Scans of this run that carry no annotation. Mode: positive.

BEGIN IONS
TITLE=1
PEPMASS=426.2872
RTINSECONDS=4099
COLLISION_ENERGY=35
207.9317 12
251.1820 11
263.1103 35
271.1415 15
283.2183 19
296.3141 11
308.6858 10
328.9613 16
337.2022 9
354.1368 11
357.3032 18
367.9834 20
385.1088 82
395.1526 31
398.2299 10
408.1405 100
408.9926 45
414.3093 38
END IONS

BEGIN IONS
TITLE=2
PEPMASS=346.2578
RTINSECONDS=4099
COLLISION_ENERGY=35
150.8845 21
155.0672 17
182.9694 12
207.1218 21
213.0607 13
221.1443 14
223.0649 51
249.0158 20
254.8482 30
261.2405 19
275.2407 60
300.0837 15
305.1622 43
307.1194 28
310.3871 46
311.3140 33
328.2892 100
329.2154 58
END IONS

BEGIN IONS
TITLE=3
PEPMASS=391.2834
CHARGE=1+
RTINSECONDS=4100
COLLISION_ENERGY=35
119.0291 17
135.8670 12
148.9990 47
149.9473 34
150.9396 14
167.1743 41
167.8639 10
173.0923 17
179.0945 13
212.0449 11
278.9250 21
279.9686 32
289.2177 11
308.7685 20
318.2977 28
343.3004 53
356.8301 15
374.4081 100
END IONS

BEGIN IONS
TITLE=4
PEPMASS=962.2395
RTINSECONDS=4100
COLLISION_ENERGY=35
627.5900 100
698.2479 74
915.9097 79
END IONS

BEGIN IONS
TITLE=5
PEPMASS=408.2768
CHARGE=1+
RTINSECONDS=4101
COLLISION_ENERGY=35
185.0705 5
204.9764 4
253.2529 8
257.1536 15
312.3239 3
337.3300 30
359.3170 42
367.1894 10
372.2980 6
390.3203 100
391.2611 9
END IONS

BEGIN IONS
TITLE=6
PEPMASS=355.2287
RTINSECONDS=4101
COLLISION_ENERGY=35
148.9247 3
186.9263 3
241.0925 2
261.1810 3
310.6755 2
313.8336 35
319.3295 3
337.2721 100
END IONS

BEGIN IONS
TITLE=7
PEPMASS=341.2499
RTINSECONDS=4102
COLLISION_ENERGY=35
160.9633 2
163.1212 2
245.2849 3
323.2629 100
END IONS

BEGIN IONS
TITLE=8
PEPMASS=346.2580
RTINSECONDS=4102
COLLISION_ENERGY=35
120.9447 7
141.1145 21
148.9908 24
174.9922 4
184.9777 19
202.2249 9
202.8612 9
215.0885 7
217.2524 11
219.1721 13
251.3056 17
253.3199 9
275.0607 100
292.8477 9
295.1481 10
305.1159 4
311.0821 27
328.3282 59
END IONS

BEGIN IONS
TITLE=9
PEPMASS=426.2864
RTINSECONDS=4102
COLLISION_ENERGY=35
135.1442 10
165.2086 16
180.9393 21
248.0171 28
271.0242 8
310.3606 12
338.1898 12
339.4047 12
353.8304 14
359.2994 10
373.0602 12
382.3908 17
385.2384 24
390.2375 31
390.8379 17
408.2871 100
409.3057 41
411.1112 21
END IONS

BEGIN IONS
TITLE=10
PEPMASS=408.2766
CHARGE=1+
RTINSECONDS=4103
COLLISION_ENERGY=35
141.0013 12
205.0030 14
215.0436 16
237.1859 11
240.2591 11
259.2144 20
323.2102 39
326.3088 18
336.2979 16
337.3612 56
354.9926 47
358.7825 23
363.0627 15
372.8120 73
377.2423 16
385.6562 15
390.4069 100
392.1479 25
END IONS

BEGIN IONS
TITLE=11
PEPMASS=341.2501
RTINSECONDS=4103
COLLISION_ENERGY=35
146.9325 3
223.9837 2
225.2450 3
247.2466 11
305.1994 7
311.7245 3
323.2682 100
END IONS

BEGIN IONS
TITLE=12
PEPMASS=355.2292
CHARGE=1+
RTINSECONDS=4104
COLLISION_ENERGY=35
171.1751 2
261.2086 2
301.1476 2
309.3710 3
313.7468 44
331.9283 2
337.2753 100
END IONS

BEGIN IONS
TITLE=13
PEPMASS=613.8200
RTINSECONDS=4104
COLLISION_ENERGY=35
309.3235 27
355.3976 11
358.1257 17
371.2227 38
455.1758 19
481.9362 25
505.4990 30
521.3698 12
561.1846 51
567.2001 27
595.2722 100
596.0719 84
596.8539 42
600.8643 14
END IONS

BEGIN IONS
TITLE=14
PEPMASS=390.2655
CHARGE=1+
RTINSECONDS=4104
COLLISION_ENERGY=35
151.0967 2
211.1239 7
255.2739 9
264.9378 6
275.3432 8
285.1802 13
313.1319 9
325.0144 11
341.3475 99
344.2583 12
345.2390 11
355.1636 100
359.2316 29
362.3067 8
372.1295 11
373.0724 90
END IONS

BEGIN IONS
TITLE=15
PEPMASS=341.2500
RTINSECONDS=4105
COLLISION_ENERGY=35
135.1212 3
143.1832 3
149.1022 2
245.2650 3
247.3018 4
281.1291 2
283.3264 4
305.2210 4
323.3359 100
END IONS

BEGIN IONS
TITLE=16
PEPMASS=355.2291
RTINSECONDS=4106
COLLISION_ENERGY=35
184.9454 2
243.2631 3
257.3098 3
261.2321 3
295.0892 4
311.1736 3
313.9661 12
319.2347 13
337.3100 100
END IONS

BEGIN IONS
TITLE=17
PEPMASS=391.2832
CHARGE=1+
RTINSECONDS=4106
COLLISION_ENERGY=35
121.0980 12
134.9082 26
148.9188 100
149.9786 74
155.0390 39
161.1386 15
166.9317 71
167.9983 24
222.9875 21
261.8132 15
267.2113 14
278.8969 27
279.9967 41
287.0369 13
333.9998 14
343.3477 93
370.2647 19
374.2801 32
END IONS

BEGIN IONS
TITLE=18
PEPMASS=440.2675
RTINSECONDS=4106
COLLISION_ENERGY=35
151.1558 25
199.1186 16
223.0362 19
277.2845 18
311.6888 30
357.1975 21
366.3618 21
367.4238 19
378.4475 21
382.7473 30
385.2337 16
393.6958 43
405.1122 17
409.2017 17
412.2245 17
417.0298 36
422.0263 100
423.1497 24
END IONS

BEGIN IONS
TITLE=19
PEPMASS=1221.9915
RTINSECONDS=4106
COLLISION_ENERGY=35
646.1652 9
654.0601 3
746.0179 16
766.0493 8
858.2725 12
861.1223 12
867.1583 11
878.0199 23
958.3345 14
970.1987 3
977.9863 4
990.0807 77
991.0327 21
1090.1716 100
1091.1288 25
END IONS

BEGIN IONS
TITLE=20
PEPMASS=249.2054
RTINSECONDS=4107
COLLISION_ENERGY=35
101.0602 10
114.9264 32
116.9291 18
132.9110 5
135.0155 2
140.1324 3
159.1499 2
165.1918 4
171.0915 5
172.1594 12
173.0434 100
175.0867 8
206.9034 4
208.9692 5
213.0780 4
221.1066 4
230.9291 21
240.2730 2
END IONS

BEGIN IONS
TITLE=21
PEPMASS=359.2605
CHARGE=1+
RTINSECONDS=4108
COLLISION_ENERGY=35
122.8466 4
136.1146 3
259.0247 3
261.3184 3
262.1815 2
265.1529 5
313.1015 4
323.1274 9
328.1331 5
329.2943 2
341.3746 100
350.7201 8
END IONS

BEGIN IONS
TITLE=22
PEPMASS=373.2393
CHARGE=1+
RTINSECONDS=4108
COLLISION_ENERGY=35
178.1969 3
231.1712 9
239.0269 5
241.1413 3
265.2773 3
267.0887 10
279.3340 19
281.3083 13
286.9621 3
292.2305 3
305.8346 7
309.3676 3
311.3436 3
337.1100 15
342.1674 5
355.1655 100
355.9938 5
363.6781 9
END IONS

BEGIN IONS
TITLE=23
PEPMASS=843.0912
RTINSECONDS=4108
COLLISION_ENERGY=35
311.3889 6
616.2449 37
647.1860 6
651.0108 20
700.4559 10
710.3992 21
714.7869 7
779.2150 14
796.5101 39
798.4865 42
806.2150 5
806.9847 29
824.3349 100
838.1144 22
END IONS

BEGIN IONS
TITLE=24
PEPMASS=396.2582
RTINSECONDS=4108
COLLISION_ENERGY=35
139.0597 4
160.0127 22
180.9007 7
275.0628 3
303.9005 7
304.7984 13
340.4234 30
342.8287 3
355.0439 9
378.2431 100
379.1347 12
END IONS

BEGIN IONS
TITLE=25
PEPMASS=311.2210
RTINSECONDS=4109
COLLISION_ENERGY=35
138.9981 2
173.1012 3
175.1568 6
180.9872 4
196.8962 3
199.2097 5
209.0620 4
210.9272 4
227.1321 4
251.2292 5
253.0974 9
267.2173 2
275.1871 15
293.2430 100
END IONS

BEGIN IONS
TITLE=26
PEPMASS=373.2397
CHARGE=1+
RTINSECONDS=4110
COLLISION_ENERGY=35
130.8872 4
142.8886 6
183.1138 7
203.0177 3
251.0817 4
265.1031 3
279.3269 11
284.9208 11
305.0709 3
306.2454 3
311.1848 4
332.0033 6
337.3088 15
338.2202 5
345.1514 4
355.1666 100
356.3812 7
362.6559 4
END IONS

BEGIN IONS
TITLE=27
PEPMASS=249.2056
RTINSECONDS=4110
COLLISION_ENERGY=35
100.9021 6
172.9142 100
174.8108 8
177.0359 3
189.0494 2
193.0757 4
231.1062 22
END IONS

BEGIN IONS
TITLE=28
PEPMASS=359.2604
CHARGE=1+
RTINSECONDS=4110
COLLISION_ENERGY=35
185.0136 3
251.2440 17
265.2447 10
285.0195 3
296.1578 3
310.0402 3
313.3185 2
323.1947 24
328.2679 3
331.1061 2
341.2156 100
341.8951 2
END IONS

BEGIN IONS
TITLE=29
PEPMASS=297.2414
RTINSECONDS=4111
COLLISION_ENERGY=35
134.9406 3
153.1959 4
155.0018 4
203.1877 3
211.2358 4
215.0996 3
221.2206 5
227.0939 4
236.9763 3
239.2250 11
251.3153 4
253.2279 6
254.3214 3
255.1237 3
261.1913 10
276.3392 4
279.2356 100
288.2647 5
END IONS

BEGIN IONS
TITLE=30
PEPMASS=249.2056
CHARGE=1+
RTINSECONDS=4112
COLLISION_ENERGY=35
114.8620 25
172.8628 100
174.8677 4
221.2659 4
231.0207 11
END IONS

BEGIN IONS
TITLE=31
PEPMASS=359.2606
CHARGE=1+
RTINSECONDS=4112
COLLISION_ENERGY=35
135.1225 2
149.1826 3
234.2195 2
315.2261 4
317.8439 3
323.3251 5
341.3190 100
342.2270 3
350.7661 2
END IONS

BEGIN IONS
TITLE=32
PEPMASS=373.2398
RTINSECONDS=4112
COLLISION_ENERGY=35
154.8040 5
187.0533 9
225.1228 6
239.0494 5
241.2531 7
265.3014 7
279.1714 17
281.3343 23
309.1878 6
327.1399 10
328.1270 6
332.0022 10
337.2906 15
345.1917 6
354.4151 11
355.3051 100
360.9042 8
363.8564 8
END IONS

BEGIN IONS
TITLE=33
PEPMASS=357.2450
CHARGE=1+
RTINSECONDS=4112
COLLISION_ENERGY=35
137.0451 8
161.0340 6
164.9942 3
201.0917 6
217.0976 2
245.2995 7
251.2919 12
287.0533 3
316.1331 8
321.2436 11
339.2673 100
348.8951 5
END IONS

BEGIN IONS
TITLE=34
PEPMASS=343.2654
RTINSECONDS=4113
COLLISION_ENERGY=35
307.2359 2
325.2658 100
END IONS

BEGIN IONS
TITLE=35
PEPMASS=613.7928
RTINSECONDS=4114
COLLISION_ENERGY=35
309.0094 44
326.1647 28
351.3701 15
367.2054 33
390.8159 28
537.1600 59
577.3189 73
594.8699 100
END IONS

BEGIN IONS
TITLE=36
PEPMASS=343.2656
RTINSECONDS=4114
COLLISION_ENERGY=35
142.9780 3
243.0948 2
256.8275 2
307.3237 3
308.2421 5
325.3393 100
END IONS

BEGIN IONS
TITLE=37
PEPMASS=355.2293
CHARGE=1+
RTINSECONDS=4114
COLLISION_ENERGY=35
186.9579 4
198.8242 2
241.2006 3
283.2383 4
308.2515 3
311.1609 3
315.8456 2
320.9080 2
339.3011 100
END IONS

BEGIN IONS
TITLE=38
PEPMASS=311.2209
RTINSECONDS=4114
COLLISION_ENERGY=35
163.0177 2
207.0959 3
211.0027 4
223.0467 2
225.1805 3
233.0918 3
237.1532 3
239.2264 2
251.2192 7
257.2238 2
265.3142 3
270.2110 3
275.1432 11
293.1859 100
END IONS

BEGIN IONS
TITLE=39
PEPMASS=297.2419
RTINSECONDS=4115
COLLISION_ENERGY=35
149.0675 2
183.2380 3
197.0737 8
203.0646 4
208.9058 3
222.9602 2
225.2328 5
239.2926 8
251.0891 3
255.3211 3
261.1795 5
279.1796 100
END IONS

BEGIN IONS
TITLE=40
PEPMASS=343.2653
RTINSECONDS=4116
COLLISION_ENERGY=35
325.3372 100
END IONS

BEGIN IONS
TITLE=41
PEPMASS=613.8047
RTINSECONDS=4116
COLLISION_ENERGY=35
209.1569 14
356.9691 42
358.0381 23
375.2897 17
407.3461 16
415.1176 13
455.0950 25
467.9633 49
477.2976 30
539.6289 33
544.3869 41
550.9839 65
569.4571 29
591.6366 44
595.1263 100
596.5646 40
597.1862 63
604.9833 42
END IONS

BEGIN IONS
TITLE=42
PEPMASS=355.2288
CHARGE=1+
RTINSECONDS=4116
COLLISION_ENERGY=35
156.9817 3
171.0540 5
189.1106 3
212.7723 2
215.2238 2
232.9339 3
269.2636 5
311.9739 2
315.9080 3
321.1633 6
335.9497 3
339.3390 100
END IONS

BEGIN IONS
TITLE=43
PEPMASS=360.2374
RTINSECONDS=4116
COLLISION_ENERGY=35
112.9035 15
131.0387 36
152.9434 13
163.0141 24
196.9830 33
211.2132 21
214.9890 16
219.8045 14
222.9649 21
227.2424 13
253.0814 22
275.2585 19
324.2848 100
325.4053 29
329.1337 29
341.4189 90
342.2913 78
342.9940 75
END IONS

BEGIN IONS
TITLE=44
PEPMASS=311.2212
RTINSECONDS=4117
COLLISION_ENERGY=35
120.9638 5
160.9872 3
170.9308 3
190.9011 4
198.1750 3
225.2016 3
229.0449 6
242.8818 3
253.0892 6
257.1763 10
265.2373 28
268.2102 3
275.1201 67
279.2491 2
293.1743 100
END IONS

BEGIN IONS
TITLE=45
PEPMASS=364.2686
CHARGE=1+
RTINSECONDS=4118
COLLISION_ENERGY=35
136.8995 16
153.0160 24
175.2158 31
187.1399 16
204.1206 16
237.2962 14
247.1301 34
262.0300 16
277.2561 18
301.2411 27
315.1164 30
323.3352 40
328.9912 23
332.8846 18
337.3011 20
346.1076 100
347.0538 40
355.3521 36
END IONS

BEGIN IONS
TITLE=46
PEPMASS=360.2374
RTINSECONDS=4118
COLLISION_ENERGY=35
137.0966 8
197.1236 7
205.0994 16
225.1810 13
229.0992 13
233.1006 11
235.0335 8
239.2331 8
275.2344 23
289.1249 19
293.2540 9
307.3053 9
311.2902 11
325.2112 23
329.2038 22
341.3647 22
342.2458 100
343.1924 34
END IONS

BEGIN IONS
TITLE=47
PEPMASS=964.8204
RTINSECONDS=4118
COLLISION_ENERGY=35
446.4804 100
END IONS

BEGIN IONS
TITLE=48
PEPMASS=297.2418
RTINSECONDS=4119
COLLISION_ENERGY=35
125.1147 3
127.0081 5
139.0718 3
158.9900 3
197.0327 2
203.2539 3
211.2377 4
225.1716 4
237.2604 4
238.9931 8
241.0641 3
243.0975 4
251.1216 5
255.2104 5
256.0625 3
261.2726 6
279.1327 100
END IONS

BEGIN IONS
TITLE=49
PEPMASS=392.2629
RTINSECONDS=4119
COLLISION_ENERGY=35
146.9718 12
148.8860 100
150.1204 29
165.1617 12
166.9679 14
175.2242 37
221.2293 15
225.1534 19
264.0248 17
280.2693 33
309.3157 13
316.1083 14
338.8175 14
343.2837 43
357.2904 29
361.0543 17
373.9370 63
375.3352 26
END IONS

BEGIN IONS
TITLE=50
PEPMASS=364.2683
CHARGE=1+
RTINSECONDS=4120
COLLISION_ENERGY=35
123.0154 21
138.9416 11
151.1350 14
164.9892 19
197.1046 45
199.0755 11
209.2445 10
266.2081 14
268.2902 17
270.9602 10
295.0954 38
315.2751 23
322.9633 40
327.2567 10
329.2718 44
346.0766 100
347.1268 62
354.7820 18
END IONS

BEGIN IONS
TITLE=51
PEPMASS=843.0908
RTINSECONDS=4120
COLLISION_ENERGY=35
640.8344 100
657.8318 45
717.3018 37
756.7324 36
789.6625 28
839.2137 14
END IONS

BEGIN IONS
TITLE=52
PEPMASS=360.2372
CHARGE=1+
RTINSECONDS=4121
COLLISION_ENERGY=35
122.9685 55
126.8357 22
236.9604 19
263.1775 87
319.2094 71
323.2569 13
324.1727 100
342.0476 33
343.4186 58
END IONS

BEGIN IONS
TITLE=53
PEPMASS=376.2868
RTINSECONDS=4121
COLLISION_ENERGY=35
107.9795 9
157.0363 10
161.1289 10
193.2475 10
223.1405 13
227.2094 14
291.2352 16
305.2041 25
320.3231 13
324.9972 19
326.7065 33
330.2866 13
331.2308 18
333.2956 11
341.0095 74
341.6761 14
358.3504 54
359.1062 100
END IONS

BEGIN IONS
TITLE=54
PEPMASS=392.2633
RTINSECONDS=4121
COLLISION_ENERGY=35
137.1173 13
148.9579 100
149.9304 33
152.9829 10
165.1658 8
167.0634 27
167.8016 9
225.2661 8
250.2155 9
278.7899 20
280.1301 43
289.1840 9
325.1581 10
341.3544 9
343.3667 41
356.9491 20
374.0899 22
375.0622 35
END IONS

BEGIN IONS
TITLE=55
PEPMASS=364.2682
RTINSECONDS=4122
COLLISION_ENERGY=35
123.0466 53
127.1543 49
133.1441 36
135.1480 22
137.1301 16
147.0432 81
166.9228 17
169.1289 66
170.9735 17
196.0478 27
295.0341 21
297.1085 17
319.6660 18
320.9089 42
328.8532 81
346.1818 100
347.1583 46
354.9413 49
END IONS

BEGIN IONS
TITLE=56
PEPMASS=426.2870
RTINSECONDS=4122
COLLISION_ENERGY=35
181.1364 18
205.9227 29
208.8528 22
251.9064 15
256.8951 17
263.3036 22
266.1095 20
272.0854 21
337.3601 18
349.4064 28
379.3545 11
380.1802 24
384.9674 22
390.1477 22
390.9696 100
407.9796 93
408.8309 63
424.2353 29
END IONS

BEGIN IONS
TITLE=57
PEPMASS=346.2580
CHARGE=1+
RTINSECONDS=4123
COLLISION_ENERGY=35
108.8582 14
152.9719 39
162.0009 55
183.1399 28
191.1950 25
207.2259 18
229.0607 50
279.3112 30
290.2687 13
293.2359 11
297.3698 82
328.1735 84
328.9357 100
END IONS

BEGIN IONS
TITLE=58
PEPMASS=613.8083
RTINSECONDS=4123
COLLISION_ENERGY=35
311.1902 22
345.2761 33
357.1080 29
507.3231 18
528.8896 12
546.4282 24
550.2034 17
558.5868 24
577.3307 11
578.6103 21
590.3574 29
595.0856 100
596.3860 8
607.1366 31
END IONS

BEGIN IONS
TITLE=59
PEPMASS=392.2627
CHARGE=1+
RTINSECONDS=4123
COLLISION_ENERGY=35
148.9768 100
149.9880 20
173.1934 26
183.1975 30
280.1417 22
291.1163 8
306.2388 21
318.0835 11
361.0337 24
END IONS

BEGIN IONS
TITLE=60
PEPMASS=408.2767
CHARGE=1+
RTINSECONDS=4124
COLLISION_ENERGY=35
131.0750 12
143.1030 15
177.1035 20
192.9283 11
240.9108 11
309.1177 16
323.3701 26
337.3410 33
340.9530 19
348.3013 26
354.9597 16
356.9085 18
360.0284 16
368.1485 20
372.3169 42
379.9403 18
389.8835 18
391.2176 100
END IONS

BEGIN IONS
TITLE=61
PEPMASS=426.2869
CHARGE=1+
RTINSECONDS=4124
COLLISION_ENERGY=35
240.9666 22
349.3625 100
355.2160 42
363.2192 13
385.1410 31
396.0470 22
408.2227 27
409.2691 39
END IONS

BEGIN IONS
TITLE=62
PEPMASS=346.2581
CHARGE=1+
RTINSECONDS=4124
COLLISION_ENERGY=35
199.0330 30
205.1934 20
207.1412 22
209.1503 44
215.1080 25
219.2746 30
235.2538 22
241.2254 30
253.2345 28
267.1006 19
275.2104 100
293.3668 71
297.1469 39
311.0586 19
315.1996 29
328.1696 80
329.0289 66
337.4007 21
END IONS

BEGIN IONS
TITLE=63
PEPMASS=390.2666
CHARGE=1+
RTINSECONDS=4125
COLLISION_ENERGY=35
136.9061 2
144.9476 4
193.1979 4
224.2787 2
254.9968 3
309.0697 2
323.2980 3
330.1749 4
341.2820 100
344.8182 4
348.9553 3
355.1534 35
359.2059 20
372.2568 18
373.2076 23
END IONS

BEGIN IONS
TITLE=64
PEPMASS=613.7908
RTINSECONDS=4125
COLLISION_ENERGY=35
281.3453 77
398.8729 22
401.7750 35
405.4510 34
465.3751 46
533.6902 37
539.5015 24
543.1415 22
553.5602 100
564.0556 41
566.6621 37
577.2867 38
584.7770 33
591.0709 37
595.4598 28
596.3066 60
597.5944 26
605.0522 71
END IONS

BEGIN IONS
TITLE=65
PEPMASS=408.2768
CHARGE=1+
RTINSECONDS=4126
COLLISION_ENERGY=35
152.8201 26
166.0144 33
177.0748 8
283.0452 13
285.0209 21
313.1061 6
314.8246 14
337.1977 40
352.4053 35
355.3123 57
358.7779 9
380.1646 34
391.2414 100
END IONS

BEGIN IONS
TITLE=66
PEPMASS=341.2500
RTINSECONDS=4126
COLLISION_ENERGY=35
305.2353 5
323.3401 100
END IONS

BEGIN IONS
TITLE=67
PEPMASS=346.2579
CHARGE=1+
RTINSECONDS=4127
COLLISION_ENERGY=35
153.0446 28
197.1517 15
210.8586 15
223.0554 16
240.9669 27
257.2253 14
275.2298 46
279.0433 15
280.7738 23
293.1982 42
297.1857 33
309.2802 13
310.2607 21
310.9820 25
315.1459 20
327.2063 13
328.3457 100
329.2567 21
END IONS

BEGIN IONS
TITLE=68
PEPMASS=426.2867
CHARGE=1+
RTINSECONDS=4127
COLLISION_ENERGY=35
181.0917 27
220.1127 32
283.3168 16
294.2355 37
304.9588 23
323.9794 44
329.2786 18
338.9989 27
349.3586 31
382.3946 19
385.0836 72
390.2826 28
394.8174 20
397.7017 54
399.8519 22
407.8010 25
408.4379 72
409.3248 100
END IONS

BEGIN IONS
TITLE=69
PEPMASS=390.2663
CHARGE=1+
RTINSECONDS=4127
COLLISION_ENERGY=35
155.0280 3
249.1806 3
267.8456 2
289.9585 2
323.3012 8
337.1262 10
341.2611 100
348.8525 2
355.1931 65
358.4012 7
359.3315 11
369.6760 6
371.7622 12
372.9664 19
END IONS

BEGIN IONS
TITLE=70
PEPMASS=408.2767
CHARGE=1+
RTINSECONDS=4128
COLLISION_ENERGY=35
229.0699 4
233.1029 3
247.3075 4
255.1413 10
271.2739 12
273.0999 5
281.2975 4
305.2295 3
319.1529 11
337.3152 7
348.6763 7
350.3138 14
355.1088 3
371.8199 7
373.0313 5
390.2898 100
391.2722 11
399.7703 11
END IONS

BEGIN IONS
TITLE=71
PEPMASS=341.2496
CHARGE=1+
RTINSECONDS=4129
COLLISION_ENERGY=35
121.0993 2
149.1090 3
157.1513 2
161.1214 2
299.3387 4
305.2524 5
323.2659 100
END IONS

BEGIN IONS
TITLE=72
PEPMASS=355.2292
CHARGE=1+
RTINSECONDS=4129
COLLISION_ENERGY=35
225.1000 3
243.2762 4
261.2760 3
313.1776 5
313.8496 18
319.0237 3
337.3442 100
END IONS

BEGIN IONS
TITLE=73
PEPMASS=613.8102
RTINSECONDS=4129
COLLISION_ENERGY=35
285.2123 18
302.3297 26
311.2565 32
315.2331 16
345.4016 10
357.3182 13
374.3615 16
423.4891 31
453.3960 20
467.2581 25
551.3838 28
573.1411 6
575.5386 45
577.0905 11
581.0255 18
594.9383 65
596.1900 100
END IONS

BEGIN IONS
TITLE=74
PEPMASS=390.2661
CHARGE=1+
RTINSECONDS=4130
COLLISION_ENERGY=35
154.9836 24
260.0360 23
341.2173 100
355.2031 88
372.9707 92
END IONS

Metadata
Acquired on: LTQ-FT (Thermo Fisher Scientific)
This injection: a blank or control run
Dataset: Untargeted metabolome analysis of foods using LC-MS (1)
